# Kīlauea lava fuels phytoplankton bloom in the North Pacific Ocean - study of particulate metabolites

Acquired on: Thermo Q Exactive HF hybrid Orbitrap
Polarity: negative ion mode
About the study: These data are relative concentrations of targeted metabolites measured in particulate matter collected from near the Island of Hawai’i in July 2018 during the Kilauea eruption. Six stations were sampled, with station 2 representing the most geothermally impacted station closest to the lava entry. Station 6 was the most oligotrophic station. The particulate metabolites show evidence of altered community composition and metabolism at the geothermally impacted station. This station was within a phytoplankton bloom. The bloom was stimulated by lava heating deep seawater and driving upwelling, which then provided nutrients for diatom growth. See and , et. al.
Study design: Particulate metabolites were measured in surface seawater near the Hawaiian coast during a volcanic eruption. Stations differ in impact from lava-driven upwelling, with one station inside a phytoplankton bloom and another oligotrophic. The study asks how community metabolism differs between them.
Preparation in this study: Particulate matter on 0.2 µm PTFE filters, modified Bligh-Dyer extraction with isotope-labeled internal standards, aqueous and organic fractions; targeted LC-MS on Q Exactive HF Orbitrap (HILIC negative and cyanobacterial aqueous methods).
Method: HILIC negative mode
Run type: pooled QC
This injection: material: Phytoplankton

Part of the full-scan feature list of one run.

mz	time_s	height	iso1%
179.0556	797	1.2e5	-
348.8813	797	8.6e4	-
60.9783	797	8.1e4	-
94.9632	797	7.7e4	-
61.0171	798	1.2e5	-
129.0911	798	8.4e4	-
160.9786	799	2.9e5	-
136.9785	799	7.1e4	-
250.9226	799	6.0e4	-
219.0358	799	5.9e4	-
84.0079	800	6.1e4	-
157.9972	800	1.1e5	-
175.0308	800	5.3e4	-
109.0397	801	2.0e5	-
174.9406	801	1.1e5	-
133.0174	801	8.3e4	-
227.7071	802	1.1e5	-
118.0404	802	8.9e4	-
228.0703	803	7.9e4	-
211.2818	803	5.0e4	-
310.8981	804	9.9e4	-
206.9522	805	3.0e5	-
103.0390	805	7.6e4	-
284.2683	805	6.3e4	-
214.0803	806	2.8e5	-
60.9668	806	1.1e5	-
171.1383	806	8.6e4	-
283.6296	807	8.8e4	-
150.9587	808	1.5e5	-
218.9697	810	1.1e5	-
117.0183	810	8.9e4	-
61.0095	810	8.9e4	-
311.8977	811	1.3e5	-
83.0239	812	2.6e5	-
208.9496	812	1.1e5	-
172.9764	812	6.3e4	-
214.0807	813	2.2e5	-
311.3988	814	1.1e5	-
98.0236	814	7.3e4	-
157.0118	815	5.8e4	-
103.9885	816	1.5e5	-
61.0041	816	1.3e5	-
312.8972	816	9.4e4	-
171.1385	816	9.1e4	-
193.9730	816	8.2e4	-
228.0702	816	7.5e4	-
117.0397	818	2.4e5	-
61.0272	818	2.3e5	-
154.9466	819	9.9e4	-
148.1124	821	8.2e4	-
348.8813	821	7.2e4	-
138.0188	822	9.0e4	-
136.9785	822	6.3e4	-
61.0092	822	1.4e5	-
157.0116	822	6.5e4	-
191.9753	823	2.7e5	-
61.0358	823	1.6e5	-
103.0026	824	8.1e4	-
92.9588	825	2.2e5	-
60.9740	825	1.1e5	-
60.8694	826	2.5e5	-
176.9562	826	1.1e5	-
103.0390	826	8.7e4	-
133.0174	828	8.6e4	-
129.0911	829	8.2e4	-
354.8820	829	7.3e4	-
89.0233	829	5.9e4	-
107.0352	830	2.7e5	-
109.0397	830	2.1e5	-
132.0558	830	1.8e5	-
61.0048	830	1.1e5	-
207.9532	830	6.6e4	-
138.0188	831	9.1e4	-
150.9497	832	8.3e4	-
61.0268	833	1.9e5	-
136.9786	833	7.3e4	-
87.0076	833	6.6e4	-
115.0390	834	9.7e4	-
193.9728	834	9.0e4	-
60.9785	835	1.2e5	-
61.9981	836	1.5e5	-
214.8325	836	1.2e5	-
60.9567	838	2.1e5	-
76.9969	838	7.6e4	-
107.0352	839	2.8e5	-
60.9669	840	1.2e5	-
61.0169	841	2.2e5	-
101.0233	845	7.6e4	-
311.3986	847	1.1e5	-
118.0405	847	5.5e4	-
61.0169	848	1.5e5	-
171.1385	848	9.2e4	-
93.0335	849	2.7e5	-
109.0397	849	2.5e5	-
92.0494	849	2.4e5	-
60.9742	849	1.1e5	-
130.9828	849	1.1e5	-
92.0243	849	1.1e5	-
283.6295	849	1.0e5	-
133.0174	849	1.0e5	-
134.8643	849	8.5e4	-
154.9466	849	8.2e4	-
227.7053	850	1.3e5	-
60.9666	850	1.1e5	-
60.9794	850	9.0e4	-
283.6375	851	9.9e4	-
94.9631	851	9.5e4	-
212.8726	851	8.2e4	-
157.0114	851	7.6e4	-
84.0079	851	7.3e4	-
117.0183	851	5.9e4	-
98.0236	852	8.4e4	-
211.2818	853	7.8e4	-
165.0188	854	8.7e4	-
284.2679	855	8.0e4	-
61.0095	855	1.0e5	-
162.9761	855	1.0e5	-
91.0210	856	1.8e5	-
73.0283	856	1.7e5	-
60.9739	856	1.0e5	-
312.8971	856	6.2e4	-
61.0272	857	2.3e5	-
132.0558	857	2.1e5	-
61.0359	857	1.7e5	-
228.0701	857	8.3e4	-
230.9549	857	8.1e4	-
103.0390	858	6.7e4	-
367.0364	859	1.8e5	-
60.9797	859	1.2e5	-
87.0440	860	1.9e5	-
60.9570	860	1.8e5	-
157.9971	860	1.1e5	-
283.2646	862	2.7e5	-
270.0662	862	1.1e5	-
60.9664	863	1.4e5	-
212.8725	863	7.8e4	-
118.9653	864	1.4e5	-
562.8746	864	8.7e4	-
313.3982	864	7.8e4	-
105.9349	865	1.4e5	-
312.3977	865	1.3e5	-
157.0003	865	6.8e4	-
112.9982	866	6.0e4	-
83.0239	866	3.0e5	-
208.9496	867	8.4e4	-
116.9275	869	3.1e5	-
87.0077	869	5.8e4	-
149.0084	870	1.1e5	-
101.0233	870	7.4e4	-
200.9861	871	1.3e5	-
60.9475	872	2.3e5	-
338.8316	874	2.7e5	-
194.2283	875	2.7e5	-
550.7437	877	3.0e5	-
61.0169	878	3.1e5	-
210.0590	882	2.4e5	-
75.0076	884	1.9e5	-
97.0489	886	2.4e5	-
61.0271	886	2.4e5	-
272.8550	892	2.5e5	-
252.8738	892	2.3e5	-
141.0006	892	2.3e5	-
75.0076	892	1.9e5	-
61.0167	893	3.1e5	-
115.0754	893	2.6e5	-
274.8879	894	2.4e5	-
95.9791	894	1.8e5	-
264.8998	894	1.7e5	-
180.9121	894	2.3e5	-
352.8119	895	3.0e5	-
166.9318	895	1.8e5	-
555.7381	896	2.0e5	-
257.8779	897	2.2e5	-
276.8659	898	1.4e5	-
61.0359	899	2.1e5	-
97.9650	900	1.5e5	-
98.9651	900	1.5e5	-
96.7136	901	3.1e5	-
326.8481	901	1.6e5	-
165.9351	901	1.2e5	-
494.7708	902	1.6e5	-
196.8848	904	2.4e5	-
326.3499	904	1.3e5	-
210.9080	905	3.1e5	-
385.8183	905	1.5e5	-
495.7691	905	1.1e5	-
60.9568	906	2.3e5	-
60.9475	906	2.2e5	-
386.8164	906	1.8e5	-
127.8963	906	1.4e5	-
138.0187	906	8.7e4	-
176.9326	907	2.0e5	-
98.9654	907	7.8e4	-
252.9149	908	2.2e5	-
175.9364	908	1.5e5	-
254.9189	908	9.3e4	-
562.8747	908	9.0e4	-
60.9668	909	1.9e5	-
214.0800	910	2.6e5	-
196.9276	910	2.0e5	-
199.1699	911	8.4e4	-
92.9588	912	1.8e5	-
109.0397	913	1.6e5	-
60.9571	913	1.3e5	-
228.0701	913	1.0e5	-
214.8325	913	9.2e4	-
98.0237	913	8.0e4	-
256.2366	913	7.2e4	-
129.0547	914	6.2e4	-
87.0077	914	4.8e4	-
135.9818	915	5.1e4	-
247.8719	916	6.8e4	-
94.9631	917	8.4e4	-
156.9958	917	7.0e4	-
227.7028	917	8.7e4	-
61.0091	918	1.0e5	-
214.0808	919	2.5e5	-
61.0047	919	1.2e5	-
154.9054	920	9.7e4	-
283.6297	920	8.0e4	-
165.0188	920	6.7e4	-
98.9658	921	9.4e4	-
140.9647	922	7.2e4	-
125.8991	923	2.9e5	-
132.8670	923	6.9e4	-
270.0662	924	1.0e5	-
117.0183	924	7.0e4	-
133.0174	925	7.4e4	-
237.1247	927	1.1e5	-
162.9761	927	7.9e4	-
199.1701	927	5.4e4	-
253.9222	928	6.7e4	-
268.8990	929	1.1e5	-
60.9786	929	1.1e5	-
130.9827	929	9.7e4	-
89.0233	929	9.0e4	-
76.9969	930	7.9e4	-
107.9331	930	7.5e4	-
60.9568	931	2.2e5	-
252.9214	932	1.9e5	-
88.9869	932	1.5e5	-
227.7082	932	1.1e5	-
98.0237	932	7.3e4	-
171.1385	933	8.1e4	-
256.2365	933	6.7e4	-
61.0097	934	1.1e5	-
193.9729	934	5.9e4	-
60.9475	935	1.8e5	-
61.0358	935	1.4e5	-
118.0402	936	1.1e5	-
165.0187	936	7.6e4	-
160.8920	936	6.3e4	-
128.9671	937	1.2e5	-
129.0912	937	1.1e5	-
210.9721	938	7.5e4	-
157.0003	938	6.9e4	-
190.9184	938	6.0e4	-
61.0269	940	2.2e5	-
98.9658	940	8.4e4	-
60.9741	941	1.4e5	-
214.8323	942	1.2e5	-
228.0702	943	8.5e4	-
254.9188	943	6.7e4	-
78.9177	944	2.3e5	-
125.8990	945	2.9e5	-
101.0597	945	1.5e5	-
162.9761	945	9.7e4	-
60.9788	945	8.9e4	-
199.1698	946	6.5e4	-
140.9647	947	9.4e4	-
256.2366	948	7.9e4	-
61.0099	950	1.1e5	-
138.0188	951	8.9e4	-
117.0397	952	1.9e5	-
61.0169	952	1.7e5	-
159.8932	952	1.3e5	-
160.8920	953	1.7e5	-
134.9597	953	1.4e5	-
156.8941	953	1.4e5	-
98.9658	953	6.5e4	-
162.8927	954	2.5e5	-
60.9668	954	1.4e5	-
158.8924	954	9.9e4	-
164.9386	954	5.8e4	-
236.8707	955	2.6e5	-
132.0557	955	2.6e5	-
242.8732	955	2.6e5	-
161.8934	955	9.6e4	-
95.0240	955	9.5e4	-
117.0183	955	6.5e4	-
239.8713	955	2.4e5	-
164.8948	955	9.3e4	-
171.1384	956	7.9e4	-
136.9786	957	6.3e4	-
98.9658	958	6.4e4	-
214.0814	960	2.0e5	-
60.9740	960	1.4e5	-
316.8905	961	7.2e4	-
109.9410	962	5.9e4	-
61.0093	964	1.4e5	-
61.0103	964	1.2e5	-
118.9411	964	6.4e4	-
157.0117	965	6.7e4	-
193.9729	965	4.9e4	-
148.1124	966	7.4e4	-
118.9318	967	6.2e4	-
155.9996	968	2.1e5	-
192.9111	968	5.7e4	-
91.0290	970	1.0e5	-
107.0353	971	2.3e5	-
143.9148	971	1.9e5	-
134.8937	973	1.4e5	-
214.8324	973	7.9e4	-
138.0188	974	9.5e4	-
118.9259	975	1.6e5	-
165.0187	975	6.8e4	-
211.2817	975	5.9e4	-
230.9549	975	5.5e4	-
195.9055	977	1.6e5	-
270.0662	977	9.6e4	-
76.9968	977	6.2e4	-
228.0702	978	1.2e5	-
60.9475	979	1.4e5	-
109.9410	979	6.5e4	-
60.9668	979	1.4e5	-
101.0233	980	1.0e5	-
161.9794	980	9.0e4	-
87.0076	980	6.9e4	-
164.9345	980	6.4e4	-
172.9764	980	6.0e4	-
109.0397	981	2.5e5	-
132.0558	981	2.4e5	-
91.0290	981	2.2e5	-
145.0511	981	2.1e5	-
60.9571	981	1.7e5	-
121.0510	981	1.5e5	-
138.9368	981	9.0e4	-
272.8839	981	7.6e4	-
98.9650	981	7.2e4	-
171.1385	982	7.7e4	-
264.9432	982	7.2e4	-
87.0440	983	2.0e5	-
212.8725	983	5.5e4	-
61.0097	984	9.2e4	-
316.8908	986	9.1e4	-
240.8709	987	7.2e4	-
165.0187	987	6.0e4	-
60.9741	990	1.3e5	-
129.0548	990	6.9e4	-
311.8978	990	5.9e4	-
136.9786	990	6.9e4	-
133.0174	993	7.9e4	-
211.2817	993	6.3e4	-
61.0168	994	1.2e5	-
222.9299	994	7.4e4	-
184.9374	997	6.7e4	-
138.0188	998	9.6e4	-
157.0117	998	6.9e4	-
310.8981	999	1.3e5	-
61.0360	999	1.2e5	-
109.9410	999	6.0e4	-
60.9567	1001	2.1e5	-
165.0186	1002	7.7e4	-
61.0092	1002	1.3e5	-
98.9655	1002	6.3e4	-
114.9330	1003	2.8e5	-
91.0290	1003	1.5e5	-
157.0003	1003	6.0e4	-
134.9853	1004	5.8e4	-
218.9697	1005	8.3e4	-
118.0403	1006	5.6e4	-
60.9799	1007	1.1e5	-
136.9785	1007	7.2e4	-
60.9739	1008	8.1e4	-
93.0335	1009	2.3e5	-
129.0911	1009	7.3e4	-
164.9388	1010	8.5e4	-
310.8982	1010	6.5e4	-
283.6297	1011	9.1e4	-
98.0237	1011	8.1e4	-
61.0030	1012	1.7e5	-
84.0080	1012	8.4e4	-
157.0116	1012	7.2e4	-
250.9631	1012	7.2e4	-
264.9433	1012	6.6e4	-
161.9794	1013	1.4e5	-
212.8726	1013	7.0e4	-
227.7030	1014	1.3e5	-
61.0269	1014	2.1e5	-
125.8991	1016	2.6e5	-
214.8327	1016	8.4e4	-
60.9668	1017	1.3e5	-
221.9374	1017	4.7e4	-
109.9409	1019	7.8e4	-
61.0169	1020	1.6e5	-
109.0397	1021	3.1e5	-
214.0804	1021	2.4e5	-
348.8701	1024	2.5e5	-
60.9772	1024	8.8e4	-
101.0233	1025	9.9e4	-
